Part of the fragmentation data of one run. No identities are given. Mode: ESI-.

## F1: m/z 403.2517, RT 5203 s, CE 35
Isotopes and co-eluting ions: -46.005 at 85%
150.9959: 51, 152.9211: 44, 160.9799: 51, 249.1240: 40, 333.2191: 183, 339.2162: 311, 343.3371: 68, 357.2901: 332, 359.3015: 373, 375.3673: 42,
385.4142: 999, 387.3920: 303, 388.1022: 99

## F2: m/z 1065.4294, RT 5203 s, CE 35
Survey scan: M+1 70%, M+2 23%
475.5301: 417, 513.3463: 215, 523.4006: 105, 565.2916: 978, 623.5690: 155, 634.2432: 250, 685.9796: 108, 703.9705: 198, 727.2904: 356, 763.4771: 223,
771.2111: 133, 786.1946: 256, 787.0639: 112, 804.9691: 187, 806.3046: 175, 807.4243: 999, 808.4368: 253, 810.9735: 138, 823.2917: 291, 860.6259: 241,
899.4819: 129, 911.4026: 236, 917.2355: 215, 925.3252: 91, 937.4080: 121, 972.9171: 94, 1021.5081: 356, 1031.8506: 548

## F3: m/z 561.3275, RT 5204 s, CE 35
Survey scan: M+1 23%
253.2143: 103, 279.3247: 721, 515.2003: 999, 517.3188: 182, 543.1815: 109

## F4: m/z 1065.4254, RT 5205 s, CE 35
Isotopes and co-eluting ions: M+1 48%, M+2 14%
397.4194: 45, 547.1974: 361, 565.1392: 999, 633.8044: 77, 721.7692: 43, 724.5868: 45, 763.6956: 51, 776.4536: 75, 805.3469: 129, 807.3207: 893,
813.1200: 57, 823.3740: 423, 869.4412: 96, 899.7517: 46, 911.4493: 171, 917.8745: 190, 922.3969: 63, 927.1346: 92, 969.6022: 49, 995.3118: 81,
1018.6790: 148, 1021.4615: 623, 1047.3599: 82

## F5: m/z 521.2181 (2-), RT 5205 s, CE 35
152.9575: 103, 270.8797: 89, 398.8401: 48, 407.2198: 191, 433.3192: 999, 439.4777: 57, 445.3365: 58, 457.2613: 42, 464.6153: 73, 467.4462: 60,
475.4136: 141, 476.4275: 73, 477.3367: 107, 489.3039: 126, 499.2969: 328, 502.6398: 391, 503.5516: 319, 504.4924: 265, 505.4559: 69, 509.2360: 79,
512.2435: 255, 533.5125: 154, 542.1964: 54, 543.3090: 143

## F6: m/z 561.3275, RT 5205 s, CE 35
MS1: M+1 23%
269.2279: 999, 279.1778: 90, 413.2357: 44, 431.2393: 292, 515.3818: 97, 516.1934: 447, 518.4549: 64, 541.5629: 42, 544.4063: 122

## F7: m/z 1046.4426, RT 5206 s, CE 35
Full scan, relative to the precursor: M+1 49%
356.1977: 219, 395.0418: 162, 462.2721: 197, 488.4614: 133, 492.3730: 141, 493.1292: 172, 509.3240: 171, 543.0272: 277, 544.1935: 654, 545.2847: 726,
546.3448: 198, 724.3965: 163, 734.5629: 204, 742.6536: 792, 744.3525: 286, 769.8223: 160, 785.3914: 294, 786.3896: 189, 787.3823: 890, 788.2883: 598,
802.1676: 289, 803.4628: 233, 804.5040: 621, 925.0374: 148, 949.2302: 153, 970.8157: 237, 1002.3810: 140, 1028.1366: 999

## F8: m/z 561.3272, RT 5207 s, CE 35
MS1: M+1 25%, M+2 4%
269.0233: 999, 431.1980: 149, 443.1344: 44, 478.5847: 50, 516.1453: 430

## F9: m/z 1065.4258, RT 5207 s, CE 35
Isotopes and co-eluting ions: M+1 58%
312.8191: 102, 384.4745: 230, 442.9536: 90, 489.5233: 102, 531.0804: 190, 565.2128: 925, 721.9384: 136, 762.6003: 99, 771.6533: 101, 805.7145: 240,
807.4886: 715, 823.3734: 999, 853.5623: 83, 869.6154: 109, 885.6425: 138, 901.3195: 148, 936.0822: 177, 943.2030: 95, 949.7611: 77, 951.1768: 145,
959.6970: 111, 969.6206: 243, 1004.7917: 129, 1009.0127: 161, 1021.7778: 100, 1031.6025: 201, 1047.5900: 120, 1048.4877: 141

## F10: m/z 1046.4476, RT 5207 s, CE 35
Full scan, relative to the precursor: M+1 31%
322.2778: 284, 380.0667: 303, 396.2051: 220, 492.3303: 300, 509.2501: 335, 512.5124: 425, 527.7185: 365, 545.2430: 303, 546.3745: 653, 571.5078: 247,
620.5035: 251, 629.2717: 241, 634.1700: 261, 717.5475: 290, 744.2952: 354, 751.3063: 283, 768.1264: 652, 787.6859: 999, 788.5232: 686, 802.3298: 578,
803.3256: 257, 804.3438: 754, 829.8058: 442, 908.3423: 644, 948.5140: 307, 950.5970: 506, 984.5830: 258, 1002.9323: 296

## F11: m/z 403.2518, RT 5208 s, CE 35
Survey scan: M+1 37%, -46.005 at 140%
158.8849: 51, 160.9852: 42, 273.1295: 72, 275.2994: 55, 289.0052: 44, 331.2996: 43, 333.3160: 132, 339.2945: 231, 357.1188: 416, 359.3175: 372,
369.3181: 47, 375.4622: 84, 376.1776: 51, 385.3656: 999, 387.3733: 382

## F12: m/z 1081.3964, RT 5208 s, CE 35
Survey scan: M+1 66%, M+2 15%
445.2526: 377, 450.5216: 254, 513.5791: 334, 535.5592: 113, 563.2891: 226, 565.2941: 257, 609.4916: 153, 643.3595: 123, 644.5469: 430, 711.5515: 118,
718.7645: 184, 749.1155: 118, 750.8291: 124, 770.6450: 193, 779.5283: 123, 787.5041: 457, 823.2263: 537, 847.3188: 230, 893.2745: 151, 897.2766: 140,
954.0392: 139, 984.7028: 773, 985.4021: 103, 1029.3923: 186, 1036.1382: 129, 1037.4164: 999, 1056.4036: 177, 1066.5590: 530

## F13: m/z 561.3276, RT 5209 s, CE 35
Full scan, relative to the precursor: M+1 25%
253.2083: 60, 269.1074: 999, 279.3365: 290, 311.1186: 66, 431.3818: 378, 515.0388: 45, 516.2612: 918, 518.4342: 45, 525.8730: 44, 544.5208: 79

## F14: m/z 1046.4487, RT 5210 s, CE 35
387.2612: 213, 447.9495: 243, 491.0999: 243, 510.3219: 500, 527.2760: 207, 543.2336: 391, 544.3381: 558, 545.2375: 421, 546.0664: 430, 715.5343: 275,
724.2545: 191, 742.4179: 219, 744.3015: 869, 786.5235: 632, 787.6281: 999, 788.4906: 697, 803.3135: 426, 804.4507: 749, 863.4489: 497, 882.6926: 216,
1001.2799: 275, 1002.0693: 360, 1002.6755: 730, 1012.0173: 356, 1023.6835: 350, 1027.8002: 252, 1028.5437: 588, 1031.0757: 236

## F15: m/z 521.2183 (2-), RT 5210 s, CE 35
153.0159: 80, 281.4304: 45, 407.0681: 240, 433.2761: 999, 437.4661: 69, 456.5400: 46, 460.2079: 55, 463.3376: 44, 471.6360: 50, 475.1304: 175,
476.4217: 197, 477.4957: 89, 479.0023: 56, 485.1929: 50, 487.3138: 42, 491.7762: 47, 493.4393: 47, 499.1841: 158, 502.5204: 415, 503.5307: 391,
504.3904: 157, 505.4863: 130, 512.2465: 82, 515.7376: 68, 533.5737: 85, 534.4559: 49, 543.2547: 93, 809.4274: 71

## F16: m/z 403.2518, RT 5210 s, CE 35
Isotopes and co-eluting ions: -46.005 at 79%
129.0368: 52, 141.0771: 47, 203.2614: 73, 209.2265: 44, 241.0524: 40, 248.1927: 51, 251.2034: 55, 273.1413: 214, 305.0782: 57, 315.2983: 49,
316.9196: 55, 333.2864: 183, 339.2213: 472, 341.2676: 82, 343.1840: 62, 357.1048: 540, 359.2072: 330, 367.1475: 95, 385.3175: 999, 387.3953: 339

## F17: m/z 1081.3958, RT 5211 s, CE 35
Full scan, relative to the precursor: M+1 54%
513.3844: 798, 518.9715: 522, 529.3656: 999, 563.1364: 346, 564.9386: 139, 581.0424: 801, 640.8008: 198, 730.5476: 294, 749.5692: 383, 750.7929: 556,
773.1910: 407, 778.5449: 217, 807.3300: 467, 821.4081: 351, 823.1687: 640, 894.4526: 172, 917.3622: 499, 923.5044: 166, 927.2693: 480, 959.5920: 306,
961.5427: 822, 985.4852: 640, 1037.2880: 842, 1047.8354: 381, 1049.1857: 217, 1053.6758: 199, 1055.0791: 502, 1063.4468: 870

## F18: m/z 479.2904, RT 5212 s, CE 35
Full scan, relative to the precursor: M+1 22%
281.2866: 999

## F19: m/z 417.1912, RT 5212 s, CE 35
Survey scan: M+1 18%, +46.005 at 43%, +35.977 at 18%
185.0870: 72, 226.9113: 43, 263.1772: 45, 269.2873: 118, 273.2708: 63, 274.8497: 63, 285.2316: 72, 288.7238: 52, 297.2579: 579, 299.3313: 818,
311.2448: 164, 313.2025: 130, 315.3232: 82, 329.3844: 52, 331.3029: 87, 337.1304: 49, 355.3525: 265, 357.1919: 201, 358.0015: 50, 371.2636: 116,
373.2599: 578, 389.1009: 110, 394.7313: 46, 399.3605: 999, 401.3961: 77

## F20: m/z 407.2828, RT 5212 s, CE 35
389.3409: 999

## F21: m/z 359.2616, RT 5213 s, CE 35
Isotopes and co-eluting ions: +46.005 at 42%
283.2388: 46, 315.2331: 694, 341.2995: 999

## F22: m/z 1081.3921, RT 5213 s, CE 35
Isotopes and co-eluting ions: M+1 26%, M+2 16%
381.2578: 161, 417.2171: 197, 441.2073: 321, 484.7452: 186, 507.5679: 394, 565.2347: 431, 581.3616: 344, 656.2037: 366, 685.6279: 270, 748.6400: 236,
750.0144: 277, 759.7263: 241, 768.1644: 374, 793.3027: 279, 795.7608: 221, 821.2319: 431, 823.3782: 999, 847.5742: 297, 863.1423: 235, 949.3546: 176,
1003.6812: 402, 1009.4563: 519, 1020.6499: 148, 1029.1938: 578, 1033.1823: 534, 1037.4034: 546, 1062.5690: 252, 1063.8649: 827

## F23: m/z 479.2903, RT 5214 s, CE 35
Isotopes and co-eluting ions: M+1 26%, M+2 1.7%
281.3009: 999

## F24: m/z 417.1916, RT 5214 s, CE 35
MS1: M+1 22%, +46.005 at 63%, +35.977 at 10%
150.9405: 43, 152.8808: 47, 185.1152: 95, 269.3135: 74, 289.2769: 87, 297.2916: 564, 299.2159: 713, 301.2543: 50, 311.1772: 147, 313.1017: 91,
317.0751: 78, 319.3763: 41, 323.1913: 46, 324.6782: 52, 325.3780: 41, 327.3807: 77, 337.3020: 50, 341.4092: 44, 343.3354: 60, 345.1597: 58,
348.9357: 43, 355.2406: 328, 357.2904: 213, 371.3031: 162, 372.0611: 50, 373.2812: 381, 399.3462: 999

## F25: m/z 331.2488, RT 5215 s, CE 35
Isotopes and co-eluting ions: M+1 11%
234.9847: 76, 251.2633: 175, 285.0540: 539, 287.2484: 81, 297.2075: 72, 299.3376: 104, 313.2581: 999

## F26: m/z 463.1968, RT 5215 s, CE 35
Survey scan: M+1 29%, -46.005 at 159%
199.0450: 53, 208.9778: 82, 218.8926: 53, 281.2122: 107, 295.1087: 305, 317.0205: 55, 343.0722: 61, 391.3893: 58, 403.1088: 96, 416.9180: 79,
418.7624: 95, 419.4337: 107, 444.7041: 123, 445.4715: 691, 446.2992: 154, 447.4221: 999, 448.3748: 208, 459.1417: 46

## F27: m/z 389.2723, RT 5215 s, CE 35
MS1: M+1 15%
371.3099: 999, 372.4070: 169, 373.4263: 176

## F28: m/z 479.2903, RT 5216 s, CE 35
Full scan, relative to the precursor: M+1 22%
281.2725: 999

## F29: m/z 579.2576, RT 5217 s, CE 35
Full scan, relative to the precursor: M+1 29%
205.0214: 180, 311.1904: 83, 313.3347: 93, 319.1217: 123, 325.1832: 145, 341.2834: 405, 353.2584: 88, 381.0402: 98, 400.2570: 125, 409.2015: 131,
424.1821: 128, 425.2093: 95, 481.7664: 83, 484.4479: 100, 493.1870: 279, 506.4509: 133, 513.0226: 186, 517.4971: 469, 519.5501: 194, 533.1298: 813,
535.1971: 999, 547.2063: 422, 560.5414: 661, 561.2709: 546, 562.3359: 355, 563.4599: 205, 564.3693: 340, 570.0932: 181

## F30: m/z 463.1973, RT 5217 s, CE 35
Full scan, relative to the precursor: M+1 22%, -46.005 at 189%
267.1699: 52, 281.1780: 101, 295.2719: 390, 309.1859: 64, 317.0477: 41, 327.2107: 122, 346.2975: 51, 371.2663: 88, 375.1413: 63, 378.7390: 46,
389.0279: 66, 417.1902: 104, 418.3993: 68, 419.4206: 147, 427.2548: 66, 431.5227: 40, 443.3278: 44, 444.6989: 64, 445.3918: 813, 446.3645: 239,
447.3517: 999, 448.4529: 562, 455.2563: 47, 457.2895: 96

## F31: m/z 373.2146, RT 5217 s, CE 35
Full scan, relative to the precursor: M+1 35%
297.3034: 302, 314.2755: 66, 329.2331: 999, 355.4221: 110

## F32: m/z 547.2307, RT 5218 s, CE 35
175.0170: 269, 248.1370: 159, 320.3851: 182, 339.2756: 202, 347.2298: 102, 355.3462: 258, 370.4404: 132, 373.1606: 157, 379.3745: 202, 385.3380: 148,
389.2056: 116, 395.8043: 424, 432.5211: 174, 445.4192: 153, 458.8541: 145, 478.1213: 116, 479.3275: 999, 483.6804: 142, 501.3051: 861, 502.3354: 265,
508.9161: 192, 513.4005: 142, 525.4587: 125, 528.6351: 242, 529.4916: 618, 531.7408: 247, 532.4958: 342, 543.4416: 167

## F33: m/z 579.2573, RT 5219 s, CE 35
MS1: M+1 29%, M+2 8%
251.0335: 229, 298.9104: 156, 325.3011: 454, 329.2748: 476, 339.2758: 373, 341.2346: 601, 357.3840: 313, 379.1250: 187, 423.0167: 173, 424.1475: 161,
465.4825: 172, 504.6989: 207, 507.3260: 252, 511.4094: 168, 517.1412: 175, 519.2385: 322, 521.8694: 252, 523.3123: 625, 525.9281: 310, 533.5126: 470,
535.5646: 999, 542.4232: 177, 543.1928: 665, 546.9509: 157, 549.4864: 317, 551.2314: 202, 559.1837: 469, 563.1746: 611

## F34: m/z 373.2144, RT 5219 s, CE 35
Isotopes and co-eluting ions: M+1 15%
297.2563: 260, 314.2559: 57, 329.2796: 999

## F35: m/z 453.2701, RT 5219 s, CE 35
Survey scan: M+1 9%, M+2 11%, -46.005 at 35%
175.0258: 87, 355.2180: 41, 407.3547: 999

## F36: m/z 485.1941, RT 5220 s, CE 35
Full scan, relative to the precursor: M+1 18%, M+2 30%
175.0269: 999, 209.0493: 52, 273.3068: 134, 280.1638: 160, 283.1765: 107, 295.3210: 58, 299.3251: 78, 311.3173: 155, 313.2374: 329, 325.2636: 56,
329.2458: 81, 331.3320: 73, 339.2733: 555, 343.1576: 107, 355.3087: 678, 357.3323: 184, 373.2704: 94, 381.2253: 166, 389.2561: 50, 399.0594: 523,
417.2192: 329, 421.5164: 150, 429.3999: 102, 439.2366: 62, 441.3674: 134, 467.3157: 75, 469.2656: 263, 470.3484: 217

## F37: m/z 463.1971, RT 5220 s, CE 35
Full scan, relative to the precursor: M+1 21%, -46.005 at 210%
174.8256: 54, 208.9749: 48, 280.9937: 41, 339.3198: 62, 363.8815: 49, 417.1633: 148, 419.2146: 87, 426.4326: 43, 445.3934: 576, 446.4193: 216,
447.3022: 999, 448.3886: 316

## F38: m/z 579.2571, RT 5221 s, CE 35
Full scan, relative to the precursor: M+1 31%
213.1685: 152, 221.1871: 141, 291.9605: 93, 339.1766: 228, 341.0703: 643, 352.8641: 82, 365.6677: 278, 399.4614: 188, 425.2692: 79, 432.7638: 79,
465.4626: 124, 470.0818: 200, 475.2878: 166, 492.7036: 90, 505.9818: 162, 507.2980: 164, 511.1901: 147, 513.5551: 267, 519.3774: 101, 523.3622: 76,
531.8091: 94, 533.2867: 530, 535.2592: 725, 537.5073: 79, 546.9106: 424, 561.5007: 999, 562.5418: 195, 564.5652: 235

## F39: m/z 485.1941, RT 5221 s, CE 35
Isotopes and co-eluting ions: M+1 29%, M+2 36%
175.0054: 999, 209.0788: 67, 269.3101: 45, 273.3103: 55, 280.1125: 64, 283.2905: 85, 311.1761: 105, 313.2878: 323, 329.2201: 74, 331.3282: 68,
337.3094: 42, 339.2813: 616, 355.2770: 605, 357.2572: 153, 369.2261: 154, 373.3266: 98, 381.2695: 81, 399.1880: 587, 417.0640: 420, 428.5079: 45,
429.4578: 68, 449.2527: 50, 469.3695: 160, 470.4128: 42

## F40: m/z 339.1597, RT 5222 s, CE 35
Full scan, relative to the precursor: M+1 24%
207.1243: 65, 267.2170: 219, 295.2036: 999, 311.2654: 337, 321.3016: 85

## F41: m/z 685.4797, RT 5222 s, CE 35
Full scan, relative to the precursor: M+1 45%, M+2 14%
279.2725: 999, 423.3735: 143

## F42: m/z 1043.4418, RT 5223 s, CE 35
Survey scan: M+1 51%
413.2504: 79, 420.7216: 71, 443.3459: 60, 490.3205: 83, 491.2515: 295, 509.1686: 86, 511.4518: 69, 524.4296: 150, 542.3851: 352, 543.2322: 797,
551.1971: 60, 608.5414: 85, 705.6151: 82, 707.4373: 134, 740.1644: 178, 740.7689: 66, 741.4066: 233, 751.3268: 159, 783.2480: 82, 784.3046: 279,
785.3644: 999, 800.4631: 210, 801.4243: 596, 911.6827: 82, 981.4641: 69, 999.4305: 505, 1009.5677: 87, 1025.5326: 257

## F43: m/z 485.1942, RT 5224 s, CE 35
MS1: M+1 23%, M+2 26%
174.9566: 999, 209.0968: 53, 269.1947: 75, 273.2819: 66, 280.2641: 67, 283.2502: 69, 299.2898: 42, 311.2794: 157, 313.2739: 356, 329.3259: 42,
331.2326: 40, 337.3356: 129, 339.2834: 714, 355.2231: 779, 357.2964: 217, 369.3314: 178, 371.2471: 44, 373.2593: 104, 381.3172: 106, 399.1226: 719,
416.7054: 184, 417.3172: 344, 421.4475: 53, 469.3149: 137, 470.3809: 84

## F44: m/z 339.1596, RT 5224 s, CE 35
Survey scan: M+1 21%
207.1561: 89, 267.2582: 217, 295.2462: 999, 311.2432: 264, 321.2952: 78

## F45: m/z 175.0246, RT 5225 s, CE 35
71.0207: 85, 113.0052: 80, 114.8789: 999

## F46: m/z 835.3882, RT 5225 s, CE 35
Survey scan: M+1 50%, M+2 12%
257.8944: 195, 295.1196: 166, 319.2675: 180, 382.4251: 157, 442.9946: 206, 452.3322: 178, 505.1442: 261, 536.2330: 250, 544.3849: 212, 559.5982: 173,
571.4850: 339, 655.4904: 236, 681.5018: 256, 691.0248: 201, 705.8425: 218, 717.5522: 367, 728.0579: 178, 734.6695: 362, 747.4034: 314, 773.6359: 325,
787.8974: 659, 788.7933: 537, 789.4893: 605, 791.3924: 614, 798.4691: 178, 802.5609: 261, 816.9078: 999, 818.5093: 204

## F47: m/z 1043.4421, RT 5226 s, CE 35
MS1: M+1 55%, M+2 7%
291.1654: 80, 395.2922: 56, 420.6842: 86, 491.0570: 68, 509.2692: 93, 525.0621: 391, 542.2011: 160, 543.3470: 623, 567.0326: 94, 689.4119: 76,
691.3840: 74, 705.1058: 48, 707.5166: 65, 723.5691: 73, 741.4490: 618, 767.0789: 52, 783.2860: 102, 784.4949: 78, 785.4234: 720, 800.3589: 99,
801.2872: 999, 835.1782: 88, 861.7303: 47, 877.3114: 48, 910.1975: 76, 981.4985: 79, 999.6565: 182, 1025.7390: 104

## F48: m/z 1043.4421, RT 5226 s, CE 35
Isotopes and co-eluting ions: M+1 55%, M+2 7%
386.1035: 104, 403.1262: 123, 480.1248: 86, 492.3932: 83, 510.1256: 73, 517.3085: 110, 518.1018: 67, 524.9694: 142, 543.4063: 999, 544.3491: 279,
552.3147: 180, 646.3745: 84, 689.1594: 132, 712.6268: 67, 741.5552: 373, 742.3400: 487, 757.5862: 147, 783.4875: 136, 784.7659: 310, 785.3943: 505,
786.3961: 367, 801.2621: 411, 802.4343: 515, 948.7441: 112, 967.0049: 107, 1000.6290: 302, 1026.0088: 366, 1026.9242: 218

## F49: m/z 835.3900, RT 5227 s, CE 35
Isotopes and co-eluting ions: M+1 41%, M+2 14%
291.3543: 267, 308.9721: 247, 342.1022: 346, 347.1484: 82, 443.3849: 101, 461.4054: 235, 477.0243: 179, 553.1046: 145, 565.4106: 124, 619.3786: 197,
659.3755: 92, 680.7374: 150, 689.3721: 294, 718.8535: 256, 732.9782: 155, 755.1910: 546, 772.6449: 197, 773.4396: 379, 774.3948: 337, 788.7322: 984,
789.6099: 999, 790.6651: 88, 791.5148: 378, 797.1617: 164, 802.6766: 644, 817.4283: 601, 818.1103: 115, 821.2890: 178

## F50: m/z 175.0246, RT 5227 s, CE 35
71.0378: 65, 112.9929: 63, 114.9810: 999

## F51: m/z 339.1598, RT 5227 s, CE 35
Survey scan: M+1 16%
207.1286: 74, 267.1883: 230, 295.1931: 999, 311.1837: 275, 321.3031: 47

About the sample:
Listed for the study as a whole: Petroselinum crispum, blank sample
MS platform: LTQ-FT (Thermo Fisher Scientific)
Run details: treatment: cultivation shelf grown, 15N labeled; tissue: root; organism: Petroselinum crispum
Title: LC-MS analysis of parsley
